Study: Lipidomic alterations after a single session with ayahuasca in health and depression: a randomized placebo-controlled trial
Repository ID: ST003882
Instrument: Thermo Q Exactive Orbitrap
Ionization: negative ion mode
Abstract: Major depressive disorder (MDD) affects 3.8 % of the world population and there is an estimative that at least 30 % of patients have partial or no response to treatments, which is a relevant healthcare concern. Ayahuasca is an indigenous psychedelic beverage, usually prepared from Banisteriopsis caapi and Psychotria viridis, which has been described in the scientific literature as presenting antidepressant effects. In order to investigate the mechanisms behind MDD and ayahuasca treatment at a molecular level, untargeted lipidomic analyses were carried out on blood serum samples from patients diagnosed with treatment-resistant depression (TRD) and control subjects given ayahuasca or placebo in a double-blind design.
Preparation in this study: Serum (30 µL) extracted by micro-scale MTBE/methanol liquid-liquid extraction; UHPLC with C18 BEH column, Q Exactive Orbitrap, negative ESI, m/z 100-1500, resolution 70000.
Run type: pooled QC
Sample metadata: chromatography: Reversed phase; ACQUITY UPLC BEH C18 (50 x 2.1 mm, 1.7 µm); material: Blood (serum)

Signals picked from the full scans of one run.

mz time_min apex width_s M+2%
865.6074 11.32 1.1e6 13 -
857.6152 11.32 8.8e5 13 -
806.6175 11.32 5.6e5 14 -
717.5894 11.32 5.3e5 11 -
930.6054 11.33 6.7e5 18 -
979.6034 11.33 6.2e5 10 -
829.5850 11.34 2.2e6 14 -
804.6472 11.34 1.2e6 18 -
722.5133 11.34 5.5e5 11 -
633.6553 11.35 7.7e5 7 -
843.8533 11.35 5.2e5 10 -
831.5872 11.38 5.2e5 11 -
805.6483 11.38 5.1e5 15 -
803.6444 11.39 1.9e6 17 -
137.0274 11.39 7.7e5 6 -
661.6874 11.40 6.1e5 9 -
699.6151 11.41 5.0e5 21 -
675.7024 11.45 6.4e5 8 -
198.0522 11.46 6.8e5 99 -
703.7338 11.50 4.8e5 8 -
198.0481 11.54 6.4e5 75 -
393.2678 11.56 8.5e5 105 -
137.0275 11.58 7.8e5 45 -
421.2026 11.63 7.4e5 99 -
329.1606 11.64 7.3e5 113 -
361.1870 11.65 5.0e5 83 -
365.2670 11.66 1.9e6 149 -
417.2123 11.66 1.1e6 108 -
361.2233 11.66 5.2e5 66 -
415.2338 11.72 6.5e5 87 -
201.1132 11.73 9.1e5 102 -
331.1398 11.76 6.8e5 95 -
381.2624 11.77 4.6e5 113 -
337.2360 11.78 1.6e6 122 -
315.1450 11.78 7.6e5 115 -
300.2625 11.78 7.1e5 98 -
366.2706 11.79 5.1e5 85 -
405.2676 11.82 6.6e5 82 -
357.1919 11.83 6.3e5 94 -
187.0975 11.83 5.0e5 91 -
242.2207 11.86 6.1e5 69 -
269.2123 11.88 9.4e5 93 -
317.1605 11.89 8.9e5 100 -
331.1762 11.90 5.9e5 92 -
169.0870 11.90 5.8e5 116 -
475.2549 11.91 5.0e5 55 -
115.9207 11.92 5.3e6 43 -
373.1868 11.92 8.2e5 90 -
299.1497 11.92 7.1e5 122 -
325.3112 11.92 5.4e5 80 -
225.1134 11.92 5.4e5 81 -
375.2026 11.92 5.4e5 108 -
473.2786 11.92 4.9e5 46 -
241.2173 11.93 3.0e6 123 -
259.1551 11.93 7.5e5 77 -
311.2955 11.93 5.9e5 81 -
459.2602 11.93 5.9e5 107 -
389.1820 11.93 5.6e5 91 -
683.5946 11.95 1.1e6 59 -
273.1345 11.97 9.3e5 115 -
144.0454 11.97 6.8e5 110 -
283.1551 11.97 4.6e5 60 -
315.1810 11.98 4.8e5 85 -
359.2076 12.00 5.7e5 73 -
298.2467 12.01 5.1e5 74 -
415.1972 12.01 5.0e5 58 -
445.2440 12.02 5.8e5 57 -
313.1649 12.03 1.1e6 106 -
659.5502 12.03 9.3e5 110 -
155.0713 12.03 7.5e5 107 -
297.2799 12.03 7.4e5 78 -
369.3009 12.03 6.9e5 92 -
345.1555 12.03 6.0e5 94 -
465.4311 12.03 5.8e5 89 -
411.3479 12.03 5.5e5 47 -
343.1762 12.03 5.2e5 82 -
287.1137 12.03 4.9e5 114 -
363.2027 12.03 4.6e5 74 -
283.2642 12.04 2.3e7 107 -
227.2016 12.04 3.7e6 108 -
299.2591 12.04 3.6e6 105 -
297.2434 12.04 2.3e6 103 -
293.1759 12.04 1.8e6 106 -
340.2030 12.04 1.8e6 112 -
269.2487 12.04 1.8e6 105 -
255.1967 12.04 1.8e6 95 -
339.2902 12.04 1.2e6 90 -
241.1082 12.04 9.3e5 122 -
423.3844 12.04 7.6e5 73 -
387.2026 12.04 7.5e5 83 -
401.2181 12.04 7.5e5 67 -
226.1449 12.04 5.8e5 81 -
305.1607 12.04 4.9e5 60 -
271.1916 12.04 4.9e5 61 -
421.2994 12.05 1.1e6 112 -
413.2210 12.05 5.7e5 117 -
113.0609 12.05 5.0e5 100 -
285.2709 12.05 4.7e5 76 -
227.1653 12.07 5.3e5 88 -
199.1703 12.08 2.4e6 126 -
213.1860 12.08 1.5e6 91 -
431.2285 12.08 7.4e5 98 -
341.1959 12.09 6.3e5 103 -
227.1290 12.09 4.7e5 97 -
229.1443 12.10 4.7e5 92 -
255.2330 12.11 1.8e7 107 -
311.1686 12.11 1.6e7 110 -
115.9207 12.11 6.2e6 11 -
284.2676 12.11 4.2e6 95 -
407.1867 12.11 1.4e6 110 -
129.0557 12.11 1.0e6 114 -
381.3374 12.11 1.0e6 109 -
327.1803 12.11 9.8e5 98 -
379.1550 12.11 7.3e5 117 -
359.1713 12.11 7.0e5 98 -
241.1445 12.11 6.4e5 96 -
228.2049 12.11 5.8e5 85 -
401.2544 12.11 4.6e5 48 -
185.1546 12.12 9.7e5 115 -
327.2539 12.12 7.1e5 73 -
242.1762 12.12 6.1e5 105 -
684.5978 12.12 5.2e5 78 -
283.1916 12.14 7.0e5 92 -
403.1970 12.14 6.0e5 45 -
199.0976 12.15 7.5e5 94 -
317.1968 12.16 5.1e5 93 -
313.2384 12.16 4.7e5 56 -
289.1293 12.17 5.3e5 108 -
256.2364 12.18 2.8e6 117 -
213.1497 12.18 1.9e6 101 -
186.1135 12.18 5.4e5 114 -
227.0925 12.21 4.8e5 59 -
393.1711 12.23 1.3e6 120 -
301.1656 12.23 6.0e5 78 -
143.0713 12.24 7.6e5 127 -
285.2072 12.24 6.9e5 94 -
171.1027 12.27 1.6e6 120 -
271.1188 12.27 6.7e5 120 -
375.1662 12.27 5.5e5 67 -
326.1876 12.28 3.1e6 117 -
257.1395 12.28 7.7e5 100 -
185.0819 12.28 7.3e5 107 -
137.0275 12.29 6.4e5 35 -
279.0392 12.30 9.8e5 151 -
243.1601 12.31 5.7e5 99 -
271.2280 12.34 6.3e5 98 -
207.0121 12.35 1.9e6 115 -
215.0925 12.35 1.0e6 130 -
281.2487 12.36 1.7e6 74 -
279.2330 12.36 1.4e6 3 -
259.1187 12.36 6.1e5 115 -
115.9207 12.39 7.1e6 16 -
239.0961 12.39 1.0e6 91 -
265.1480 12.42 2.5e6 104 -
185.0277 12.42 1.8e6 114 -
275.1502 12.42 5.8e5 94 -
299.1863 12.47 5.8e5 91 -
339.3266 12.49 5.4e5 103 -
139.0070 12.52 1.4e6 110 -
257.1031 12.53 6.2e5 124 -
333.1555 12.54 5.3e5 104 -
202.0293 12.55 4.9e5 8 -
325.1842 12.58 1.6e7 114 -
339.1997 12.58 8.1e6 115 -
297.1530 12.58 6.2e6 111 -
116.9286 12.58 1.7e6 81 -
217.1081 12.58 7.1e5 93 -
156.9809 12.58 6.6e5 85 -
124.9914 12.59 1.1e7 104 -
115.9207 12.59 7.8e6 16 -
116.9209 12.59 9.3e5 97 -
243.1237 12.59 8.4e5 90 -
253.2173 12.59 5.7e5 19 -
112.9856 12.62 4.7e6 167 -
185.1183 12.62 5.2e5 107 -
201.0768 12.63 5.7e5 112 -
126.9872 12.68 5.8e5 94 -
159.9755 12.69 1.3e6 103 -
686.5690 12.71 6.5e5 100 -
158.9754 12.73 1.2e7 104 -
115.9207 12.73 8.6e6 9 -
100.9336 12.74 1.8e6 102 -
124.9913 12.80 9.7e6 3 -
248.0800 12.80 6.1e5 41 -
124.9913 12.85 9.9e6 8 -
115.9207 12.85 7.7e6 4 -
409.1635 12.85 5.2e5 57 -
203.9999 12.91 7.5e5 36 -
184.9272 12.95 7.6e5 15 -
497.1673 12.95 6.3e5 57 -
365.1371 12.95 5.1e5 69 -
353.1372 12.95 4.7e5 107 -
129.0193 12.97 6.6e5 24 -
198.9076 12.97 5.5e5 20 -
171.8886 12.98 5.3e5 16 -
209.9490 12.99 1.6e7 16 14
182.9300 13.00 1.7e6 15 -
510.3284 13.03 6.7e5 26 -
485.3067 13.04 5.0e5 31 -
195.9331 13.08 1.1e6 30 -
